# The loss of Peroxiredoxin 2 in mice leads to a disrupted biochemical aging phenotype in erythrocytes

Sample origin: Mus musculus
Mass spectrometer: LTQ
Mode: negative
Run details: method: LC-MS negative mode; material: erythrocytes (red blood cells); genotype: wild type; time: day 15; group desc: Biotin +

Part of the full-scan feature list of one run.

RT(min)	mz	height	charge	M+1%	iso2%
4.98	499.4	1.3e3	-	-	-
4.98	418.1	3.8e3	-	-	-
4.98	290.2	2.8e3	-	-	-
4.98	388.8	2.7e3	-	-	-
4.98	396.6	2.5e3	-	-	-
4.98	508.7	2.1e3	-	-	-
4.98	425.5	2.0e3	-	-	-
4.98	559.4	1.5e3	-	-	-
4.98	860.9	1.4e3	-	-	-
4.99	398.5	2.4e3	-	-	-
4.99	368.3	2.3e3	-	-	-
4.99	553.9	1.5e3	-	-	-
4.99	484.1	1.4e3	-	-	-
5.00	355.7	2.0e3	-	-	-
5.00	659.3	1.8e3	-	-	-
5.00	631.2	1.7e3	-	-	-
5.00	390.7	1.6e3	-	-	-
5.00	438.7	1.5e3	-	-	-
5.00	668.7	1.3e3	-	-	-
5.01	449.3	4.5e3	1	45	-
5.01	406.0	3.2e3	-	-	-
5.01	302.4	3.0e3	-	-	-
5.01	653.1	2.6e3	-	-	-
5.01	342.7	2.5e3	-	-	-
5.01	369.4	2.1e3	-	-	-
5.01	461.0	1.8e3	-	-	-
5.01	437.1	1.5e3	-	-	-
5.01	264.3	3.4e3	-	-	-
5.01	717.9	1.7e3	1	61	-
5.01	385.1	1.7e3	-	-	-
5.01	487.3	1.3e3	-	-	-
5.02	504.2	9.3e3	-	-	-
5.02	266.4	7.9e3	-	-	-
5.02	265.3	4.5e3	-	-	-
5.02	312.4	4.2e3	-	-	-
5.02	371.9	2.2e3	-	-	-
5.02	506.4	1.8e3	-	-	-
5.02	424.4	1.8e3	-	-	-
5.02	466.3	1.5e3	-	-	-
5.02	530.7	1.4e3	-	-	-
